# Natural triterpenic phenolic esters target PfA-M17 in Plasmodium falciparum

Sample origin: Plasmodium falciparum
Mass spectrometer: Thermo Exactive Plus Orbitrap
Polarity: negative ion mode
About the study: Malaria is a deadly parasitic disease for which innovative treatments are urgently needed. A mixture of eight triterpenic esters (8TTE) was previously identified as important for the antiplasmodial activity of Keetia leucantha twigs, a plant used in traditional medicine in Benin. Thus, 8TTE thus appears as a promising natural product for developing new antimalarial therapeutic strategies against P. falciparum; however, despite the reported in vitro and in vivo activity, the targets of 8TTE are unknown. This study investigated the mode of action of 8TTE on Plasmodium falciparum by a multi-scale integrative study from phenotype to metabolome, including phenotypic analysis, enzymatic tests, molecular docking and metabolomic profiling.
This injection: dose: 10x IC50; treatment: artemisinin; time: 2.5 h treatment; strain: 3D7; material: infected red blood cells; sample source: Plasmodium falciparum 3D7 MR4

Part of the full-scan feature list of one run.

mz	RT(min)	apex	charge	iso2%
336.253	21.88	3.9e5	-	-
378.336	21.89	1.9e6	1	-
338.269	21.89	4.0e5	-	-
439.388	21.89	4.0e5	1	-
466.388	21.89	3.9e5	1	-
509.392	21.89	3.8e5	-	-
488.410	21.89	3.4e6	-	-
806.732	21.89	2.1e6	1	16
533.412	21.89	2.0e6	1	5
532.416	21.89	1.0e6	-	-
503.422	21.89	6.1e5	1	-
463.365	21.89	4.9e5	-	-
765.680	21.90	1.6e6	1	12
445.326	21.90	6.0e5	1	-
428.375	21.90	3.7e5	-	-
414.313	21.91	8.4e5	-	-
654.539	21.91	4.5e5	1	-
373.261	21.91	3.8e5	-	-
783.691	21.92	1.9e6	1	14
810.526	21.92	5.4e5	-	-
582.447	21.93	4.8e5	1	-
391.272	21.94	3.7e6	1	30
443.347	21.94	5.2e5	1	-
449.337	21.96	1.1e6	1	-
455.420	21.96	6.2e5	1	-
340.284	21.96	3.7e5	1	-
370.259	21.97	8.8e5	1	-
414.285	21.97	4.3e5	1	-
429.331	21.98	6.8e5	1	-
405.288	21.98	4.9e5	1	29
318.243	21.98	4.1e5	-	-
497.394	21.99	7.8e5	1	-
385.342	21.99	7.7e5	1	-
427.317	21.99	4.8e5	1	23
466.363	22.00	9.0e5	1	-
444.343	22.00	4.6e5	1	-
386.269	22.01	5.2e5	1	-
373.306	22.03	5.1e5	1	-
337.285	22.04	1.4e6	1	-
568.504	22.04	9.1e5	1	-
441.405	22.06	4.1e5	1	-
351.301	22.08	4.0e5	1	-
468.379	22.08	3.8e5	1	-
469.399	22.09	5.0e5	1	-
299.201	22.10	4.8e5	1	-
387.322	22.10	8.0e5	-	-
482.395	22.10	6.0e5	1	-
430.327	22.10	3.8e5	1	-
526.457	22.11	7.3e5	1	-
326.269	22.12	6.8e5	1	-
454.353	22.12	4.3e5	1	-
469.436	22.14	9.0e5	1	-
436.389	22.16	3.8e5	1	-
357.311	22.21	9.9e5	1	-
372.253	22.21	9.0e5	1	-
448.306	22.27	2.2e6	1	4
468.332	22.27	8.0e5	1	-
388.285	22.27	4.2e5	1	-
396.347	22.29	1.1e6	1	-
471.379	22.33	2.7e6	1	4
339.300	22.33	1.3e6	1	-
470.431	22.33	4.8e5	1	-
447.334	22.37	2.0e6	1	29
638.509	22.37	4.4e5	1	-
466.363	22.39	7.8e5	1	-
283.238	22.39	7.3e5	1	-
469.399	22.39	6.1e5	1	-
253.216	22.39	5.2e5	1	-
328.285	22.39	3.9e5	1	-
386.290	22.39	3.8e5	1	-
469.363	22.40	2.6e6	1	4
409.342	22.40	4.5e5	1	12
445.319	22.40	6.3e5	1	27
400.305	22.41	2.7e6	1	-
327.301	22.42	4.6e5	1	-
426.321	22.42	4.5e5	1	-
323.269	22.43	1.3e6	1	-
